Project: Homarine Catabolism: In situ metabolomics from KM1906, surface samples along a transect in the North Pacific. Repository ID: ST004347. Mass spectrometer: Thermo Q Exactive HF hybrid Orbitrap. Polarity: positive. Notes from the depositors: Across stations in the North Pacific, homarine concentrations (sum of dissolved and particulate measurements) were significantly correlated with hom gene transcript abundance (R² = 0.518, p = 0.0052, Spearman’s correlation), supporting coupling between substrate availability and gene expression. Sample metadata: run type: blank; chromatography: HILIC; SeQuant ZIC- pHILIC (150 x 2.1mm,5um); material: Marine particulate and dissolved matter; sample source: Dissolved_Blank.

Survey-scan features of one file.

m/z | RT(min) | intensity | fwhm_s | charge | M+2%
227.045 | 2.26 | 3.0e5 | 4 | - | -
226.086 | 2.26 | 2.7e5 | 24 | - | -
163.050 | 2.26 | 2.7e5 | 19 | - | -
195.134 | 2.26 | 2.6e5 | 3 | - | -
221.071 | 2.26 | 2.5e5 | 16 | - | -
217.097 | 2.26 | 2.5e5 | 4 | - | -
196.155 | 2.26 | 2.5e5 | 3 | - | -
231.077 | 2.26 | 2.5e5 | 4 | - | -
293.092 | 2.26 | 2.4e5 | 7 | - | -
229.061 | 2.26 | 2.4e5 | 5 | - | -
469.094 | 2.26 | 2.3e5 | 4 | - | -
89.060 | 2.26 | 2.2e5 | 4 | - | -
158.118 | 2.26 | 2.1e5 | 14 | - | -
271.108 | 2.26 | 1.7e5 | 4 | - | -
245.092 | 2.26 | 1.7e5 | 3 | - | -
230.045 | 2.26 | 1.7e5 | 7 | - | -
144.102 | 2.26 | 1.6e5 | 5 | - | -
148.076 | 2.26 | 1.6e5 | 4 | - | -
184.181 | 2.26 | 1.5e5 | 7 | - | -
182.018 | 2.26 | 1.3e5 | 6 | - | -
119.061 | 2.27 | 1.2e7 | 12 | 1 | -
194.045 | 2.27 | 1.5e5 | 4 | - | -
189.066 | 2.29 | 1.4e6 | 28 | 1 | -
125.071 | 2.33 | 5.0e5 | 15 | - | -
86.061 | 2.33 | 2.9e5 | 19 | - | -
171.075 | 2.33 | 2.2e5 | 22 | - | -
174.074 | 2.33 | 1.7e5 | 8 | - | -
87.092 | 2.35 | 3.8e5 | 53 | - | -
62.061 | 2.35 | 3.5e5 | 67 | - | -
89.108 | 2.35 | 2.6e5 | 149 | - | -
70.066 | 2.38 | 4.3e5 | 129 | - | -
111.056 | 2.38 | 4.0e5 | 15 | - | -
170.071 | 2.40 | 2.2e6 | 21 | - | -
118.087 | 2.40 | 6.6e5 | 64 | - | -
119.069 | 2.40 | 1.9e5 | 134 | - | -
128.954 | 2.41 | 3.9e5 | 35 | - | -
225.208 | 2.41 | 1.4e5 | 36 | - | -
122.024 | 2.43 | 3.4e5 | 28 | 1 | -
89.072 | 2.44 | 1.7e5 | 16 | - | -
115.123 | 2.47 | 5.3e5 | 301 | - | -
124.040 | 2.47 | 3.2e5 | 17 | - | -
144.982 | 2.53 | 7.7e5 | 15 | 1 | 47
146.060 | 2.56 | 1.4e7 | 19 | 1 | -
138.055 | 2.56 | 9.4e6 | 63 | 1 | -
94.066 | 2.56 | 1.3e5 | 66 | - | -
123.056 | 2.62 | 9.6e5 | 18 | 1 | -
112.076 | 2.62 | 1.6e5 | 144 | - | -
202.975 | 2.64 | 1.8e5 | 19 | - | -
175.050 | 2.67 | 3.4e5 | 29 | - | -
250.087 | 2.70 | 2.1e5 | 61 | - | -
96.045 | 2.73 | 1.9e7 | 22 | 1 | -
97.040 | 2.73 | 7.8e5 | 15 | - | -
69.045 | 2.81 | 8.7e5 | 16 | 1 | -
341.104 | 2.81 | 7.1e5 | 204 | - | -
113.108 | 2.87 | 2.5e6 | 321 | - | -
118.065 | 2.90 | 1.7e6 | 280 | - | -
120.056 | 2.90 | 4.9e5 | 49 | 1 | -
135.055 | 2.94 | 3.7e5 | 7 | - | -
175.039 | 2.94 | 2.3e5 | 24 | - | -
130.087 | 2.99 | 1.8e5 | 16 | - | -
140.071 | 2.99 | 1.4e5 | 37 | - | -
135.055 | 3.00 | 4.8e5 | 5 | - | -
162.055 | 3.08 | 4.8e5 | 29 | - | -
124.076 | 3.11 | 2.9e5 | 41 | 1 | 8
87.092 | 3.12 | 2.7e5 | 65 | - | -
139.050 | 3.16 | 1.7e5 | 27 | - | -
118.087 | 3.17 | 5.0e5 | 65 | - | -
148.051 | 3.22 | 2.8e5 | 40 | - | -
130.159 | 3.23 | 3.2e5 | 64 | - | -
126.055 | 3.31 | 1.8e5 | 5 | - | -
128.954 | 3.34 | 2.6e5 | 12 | - | -
131.118 | 3.34 | 2.2e5 | 42 | - | -
163.050 | 3.35 | 5.8e5 | 31 | - | -
122.024 | 3.35 | 2.6e5 | 6 | - | -
208.108 | 3.35 | 2.5e5 | 22 | - | -
186.066 | 3.35 | 2.1e5 | 40 | - | -
164.034 | 3.42 | 1.4e5 | 83 | - | -
135.056 | 3.46 | 2.0e6 | 21 | 1 | -
83.061 | 3.51 | 3.7e6 | 775 | - | -
150.113 | 3.55 | 4.1e5 | 18 | - | -
126.055 | 3.57 | 3.6e5 | 20 | - | -
140.034 | 3.68 | 1.3e6 | 23 | - | -
122.024 | 3.68 | 9.3e5 | 24 | - | -
116.071 | 3.74 | 8.1e5 | 27 | - | -
150.055 | 3.74 | 7.9e5 | 61 | - | -
162.066 | 3.74 | 1.5e5 | 56 | - | -
132.102 | 3.77 | 2.7e5 | 49 | - | -
110.061 | 3.86 | 1.4e6 | 32 | - | -
97.040 | 3.89 | 1.5e6 | 15 | 1 | -
162.055 | 3.91 | 4.6e5 | 29 | - | -
145.076 | 3.92 | 3.0e5 | 11 | - | -
182.165 | 3.92 | 1.9e5 | 363 | - | -
96.081 | 3.94 | 4.9e5 | 25 | - | -
126.055 | 3.94 | 1.4e5 | 9 | - | -
133.076 | 3.97 | 1.7e5 | 46 | - | -
124.040 | 4.03 | 2.8e7 | 38 | 1 | -
126.055 | 4.04 | 2.3e5 | 8 | 1 | -
88.076 | 4.06 | 1.9e6 | 12 | 1 | -
165.066 | 4.06 | 2.2e5 | 38 | 1 | -
131.118 | 4.10 | 2.0e5 | 63 | - | -
112.062 | 4.10 | 1.8e5 | 29 | - | -
70.066 | 4.12 | 4.4e5 | 49 | - | -
100.076 | 4.12 | 2.7e5 | 125 | - | -
324.077 | 4.13 | 1.4e5 | 95 | - | -
95.025 | 4.18 | 2.7e5 | 14 | - | -
207.124 | 4.24 | 3.0e5 | 551 | - | -
126.055 | 4.24 | 2.9e5 | 16 | 1 | -
87.092 | 4.26 | 2.6e5 | 57 | - | -
112.051 | 4.29 | 1.4e5 | 25 | - | -
130.159 | 4.30 | 3.5e5 | 62 | - | -
95.025 | 4.30 | 2.5e5 | 31 | - | -
297.050 | 4.32 | 1.5e5 | 191 | - | -
75.100 | 4.33 | 2.4e5 | 367 | - | -
383.153 | 4.36 | 1.7e5 | 44 | - | -
296.046 | 4.38 | 3.4e6 | 346 | - | -
125.071 | 4.38 | 2.0e5 | 106 | - | -
200.071 | 4.39 | 7.1e5 | 38 | 1 | -
99.056 | 4.42 | 1.6e5 | 31 | - | -
140.034 | 4.47 | 1.5e5 | 30 | - | -
95.061 | 4.53 | 3.3e5 | 17 | 1 | -
116.107 | 4.59 | 4.1e5 | 191 | 1 | -
139.050 | 4.59 | 3.3e5 | 47 | - | -
154.050 | 4.59 | 1.4e5 | 76 | - | -
132.102 | 4.61 | 2.5e5 | 214 | - | -
84.064 | 4.64 | 1.7e5 | 90 | - | -
85.052 | 4.67 | 4.1e5 | 19 | - | -
128.954 | 4.75 | 2.7e5 | 90 | - | -
97.048 | 4.81 | 4.8e5 | 25 | 1 | -
96.045 | 4.86 | 8.1e6 | 28 | - | -
62.061 | 4.86 | 3.2e5 | 100 | - | -
89.108 | 4.93 | 1.7e5 | 32 | - | -
269.035 | 4.99 | 2.9e5 | 351 | - | -
172.039 | 4.99 | 2.3e5 | 46 | - | -
190.050 | 5.01 | 1.7e6 | 54 | 1 | -
107.967 | 5.09 | 2.2e5 | 9 | - | -
87.092 | 5.12 | 2.2e5 | 23 | - | -
107.967 | 5.26 | 2.7e5 | 39 | - | -
338.342 | 5.38 | 6.6e5 | 125 | - | -
111.056 | 5.38 | 2.5e5 | 30 | - | -
265.004 | 5.38 | 2.4e5 | 392 | - | -
239.139 | 5.40 | 4.2e5 | 281 | - | -
139.050 | 5.41 | 2.1e5 | 53 | - | -
339.346 | 5.43 | 1.7e5 | 113 | - | -
112.062 | 5.46 | 1.9e5 | 11 | - | -
119.069 | 5.46 | 1.6e5 | 221 | - | -
217.061 | 5.46 | 1.4e5 | 21 | - | -
124.040 | 5.50 | 3.8e5 | 18 | 1 | -
136.051 | 5.52 | 3.9e5 | 31 | 1 | -
128.071 | 5.52 | 1.5e5 | 15 | - | -
97.085 | 5.57 | 2.3e5 | 14 | - | -
100.076 | 5.58 | 2.5e5 | 94 | - | -
341.104 | 5.60 | 5.7e5 | 96 | - | -
130.159 | 5.61 | 3.8e5 | 44 | 1 | -
284.197 | 5.61 | 3.4e5 | 88 | 1 | -
87.092 | 5.61 | 2.1e5 | 40 | - | -
84.064 | 5.61 | 1.7e5 | 37 | - | -
162.055 | 5.66 | 2.4e5 | 37 | - | -
142.077 | 5.69 | 1.8e6 | 35 | 1 | -
72.082 | 5.69 | 4.6e5 | 16 | - | -
97.085 | 5.69 | 2.5e5 | 15 | - | -
140.068 | 5.70 | 1.5e5 | 33 | - | -
141.074 | 5.75 | 3.4e7 | 34 | - | -
142.080 | 5.75 | 1.0e7 | 34 | 1 | -
181.102 | 5.75 | 2.5e5 | 35 | - | -
131.118 | 5.80 | 1.9e5 | 83 | - | -
118.123 | 5.86 | 2.3e5 | 24 | - | -
84.064 | 5.86 | 1.4e5 | 24 | - | -
128.954 | 5.95 | 2.2e5 | 15 | - | -
61.040 | 5.96 | 7.9e5 | 26 | - | -
130.159 | 6.03 | 2.7e5 | 109 | - | -
70.066 | 6.12 | 4.0e5 | 186 | - | -
72.082 | 6.13 | 5.1e5 | 167 | - | -
174.137 | 6.29 | 1.9e5 | 30 | - | -
128.954 | 6.38 | 2.8e5 | 24 | - | -
247.167 | 6.46 | 1.2e6 | 333 | 1 | -
189.066 | 6.46 | 2.7e5 | 36 | - | -
188.071 | 6.46 | 2.6e5 | 63 | - | -
125.071 | 6.46 | 2.3e5 | 31 | - | -
128.954 | 6.48 | 3.1e5 | 6 | - | -
131.118 | 6.60 | 1.7e5 | 119 | - | -
140.034 | 6.71 | 1.7e5 | 14 | - | -
87.092 | 6.73 | 2.0e5 | 61 | - | -
84.064 | 6.73 | 1.7e5 | 184 | - | -
152.071 | 6.76 | 2.9e5 | 30 | - | -
153.066 | 6.89 | 1.5e5 | 36 | 1 | -
141.074 | 6.98 | 3.6e5 | 4 | - | -
154.050 | 6.99 | 3.6e5 | 40 | - | -
140.034 | 7.01 | 2.2e5 | 21 | - | -
139.050 | 7.07 | 1.9e6 | 27 | - | -
128.954 | 7.07 | 3.9e5 | 40 | - | -
163.050 | 7.07 | 2.9e5 | 33 | 1 | -
117.049 | 7.09 | 3.7e6 | 22 | 1 | 2
140.054 | 7.12 | 1.3e5 | 24 | - | -
118.066 | 7.25 | 1.5e6 | 7 | - | -
87.092 | 7.28 | 2.3e5 | 55 | - | -
112.062 | 7.28 | 1.8e5 | 14 | - | -
62.061 | 7.31 | 5.9e5 | 85 | - | -
139.123 | 7.33 | 4.5e5 | 111 | - | -
92.037 | 7.34 | 6.4e5 | 9 | - | -
128.954 | 7.34 | 6.0e5 | 13 | - | -
